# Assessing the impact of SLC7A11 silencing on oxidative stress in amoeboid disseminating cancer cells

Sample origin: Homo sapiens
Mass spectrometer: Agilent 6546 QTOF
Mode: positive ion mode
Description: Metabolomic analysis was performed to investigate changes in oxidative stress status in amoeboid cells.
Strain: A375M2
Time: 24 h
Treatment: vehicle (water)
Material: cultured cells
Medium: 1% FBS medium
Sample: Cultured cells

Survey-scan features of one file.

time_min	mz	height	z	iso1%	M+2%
15.44	288.288	6.6e4	1	22	-
15.49	327.129	4.1e4	1	19	-
15.53	293.145	6.0e4	1	17	-
15.53	211.143	5.0e4	1	13	-
15.69	648.224	1.7e6	1	33	8
15.69	664.198	1.9e5	1	36	14
15.71	214.252	2.1e5	1	17	2
15.73	431.092	6.1e4	1	28	7
15.73	453.074	5.5e4	1	30	8
15.81	230.246	7.3e4	1	15	-
15.89	273.089	5.4e4	1	19	-
16.04	158.153	1.3e5	1	9	-
16.08	648.224	2.6e5	1	32	9
16.09	342.371	4.8e4	1	26	-
16.14	225.147	1.6e5	1	16	2
16.14	247.129	5.6e4	1	17	-
16.23	774.274	8.1e4	-	-	-
16.23	789.245	4.3e4	1	43	19
16.28	265.103	4.2e4	-	-	-
16.34	773.271	2.7e5	1	38	11
16.43	265.103	5.1e4	1	16	-
16.43	337.124	4.4e4	-	-	-
16.56	253.262	1.2e5	1	23	-
16.66	437.191	1.1e5	1	27	-
16.66	453.165	7.3e4	1	25	10
16.78	372.119	1.2e5	1	29	5
16.91	311.184	7.9e4	1	24	-
16.91	255.121	5.5e4	1	16	-
16.91	417.141	4.2e4	1	22	-
16.93	333.166	1.9e5	1	23	3
16.94	367.207	8.0e4	1	29	5
17.03	369.186	4.8e4	1	20	5
17.09	451.162	4.5e4	1	27	-
17.19	304.299	6.6e6	1	23	3
17.19	212.236	3.5e5	1	15	1
17.19	242.283	8.4e4	1	18	-
17.33	412.319	5.0e4	1	33	7
17.34	437.192	1.6e6	1	27	5
17.34	453.166	1.4e6	1	27	9
17.34	867.368	2.1e5	1	56	23
17.34	415.210	2.0e5	1	30	8
17.34	474.258	1.1e5	1	30	6
17.34	851.394	1.1e5	1	52	16
17.34	460.267	7.3e4	1	33	7
17.34	119.085	3.9e4	1	11	-
17.53	323.145	2.6e5	1	18	3
17.61	321.129	5.1e4	1	19	-
17.69	919.474	4.2e4	1	49	17
17.73	437.191	4.7e4	1	31	10
17.74	257.114	1.4e5	1	18	2
17.74	399.147	5.8e4	1	32	-
17.83	298.345	1.1e5	1	25	2
17.89	310.234	7.7e4	1	21	-
18.04	437.191	5.2e4	1	27	6
18.14	919.474	1.1e5	1	53	16
18.18	453.207	1.3e5	1	30	5
18.21	435.197	1.5e5	1	30	-
18.21	451.171	4.1e4	1	22	-
18.24	303.155	4.0e4	1	19	-
18.28	601.251	4.7e4	1	33	10
18.33	332.330	1.9e6	1	28	3
18.33	339.110	1.1e5	1	22	-
18.33	240.267	9.8e4	1	19	-
18.33	147.080	6.1e4	1	12	-
18.34	402.356	2.5e5	1	28	5
18.34	451.192	6.8e4	1	24	-
18.36	823.311	1.3e5	1	50	15
18.36	839.285	5.0e4	1	49	18
18.56	428.372	7.8e4	1	28	-
18.58	284.330	7.3e4	1	20	-
18.66	326.377	2.2e6	1	29	3
18.71	721.940	4.1e4	1	32	-
18.73	298.345	4.1e4	1	21	-
18.76	429.238	4.8e4	1	28	-
18.78	414.268	7.7e4	-	-	-
18.79	743.953	4.1e4	-	-	-
18.81	549.235	5.4e4	1	31	-
18.83	413.264	2.6e5	-	-	-
18.91	365.113	3.5e5	1	26	-
18.91	105.033	9.0e4	1	9	-
18.91	381.087	4.7e4	1	29	9
18.93	221.095	9.8e4	1	17	-
18.98	149.023	9.4e4	1	11	-
18.98	324.361	5.4e4	1	25	-
18.99	147.080	1.3e5	1	11	-
18.99	371.115	8.2e4	1	26	-
18.99	391.283	5.4e4	-	-	-
19.01	347.181	5.5e4	1	23	-
19.06	509.233	5.0e4	1	27	-
19.08	360.361	7.4e4	1	32	-
19.16	430.387	3.7e5	1	28	5
19.16	387.270	4.8e4	1	24	-
19.16	311.293	4.3e4	1	25	-
19.19	343.244	4.3e4	1	26	-
19.26	569.361	6.6e4	-	-	-
19.29	312.361	5.8e4	1	27	-
19.31	358.978	2.2e5	1	16	62
19.31	655.028	4.5e4	1	27	77
19.36	531.405	2.5e5	1	33	10
19.36	345.165	5.9e4	1	19	-
19.41	351.134	1.5e5	1	27	5
19.41	209.095	1.5e5	1	20	-
19.41	289.152	7.8e4	1	19	-
19.53	569.291	4.8e4	1	34	9
19.54	235.168	5.9e4	1	17	-
19.54	564.335	4.0e4	1	30	9
19.63	386.380	5.5e5	1	30	-
19.68	561.228	1.0e5	1	35	-
19.69	221.116	6.0e5	1	14	1
19.69	299.160	2.5e5	1	21	3
19.69	294.205	1.8e5	1	23	3
19.69	161.095	1.5e5	1	13	-
19.69	203.106	1.0e5	1	16	-
19.69	277.178	8.3e4	1	26	-
19.69	179.106	4.2e4	1	16	-
19.69	315.134	3.8e4	1	19	12
19.79	521.204	8.5e4	1	37	-
19.86	421.218	6.8e5	1	22	5
19.86	416.262	7.9e4	1	28	-
19.86	399.236	7.5e4	1	22	-
19.89	489.208	1.2e6	1	27	5
19.89	484.252	2.9e5	1	27	6
19.89	395.205	1.0e5	1	24	5
19.89	505.181	5.0e4	1	27	12
19.89	225.111	4.2e4	1	15	-
19.91	365.134	4.6e4	-	-	-
19.94	293.173	5.8e4	1	21	-
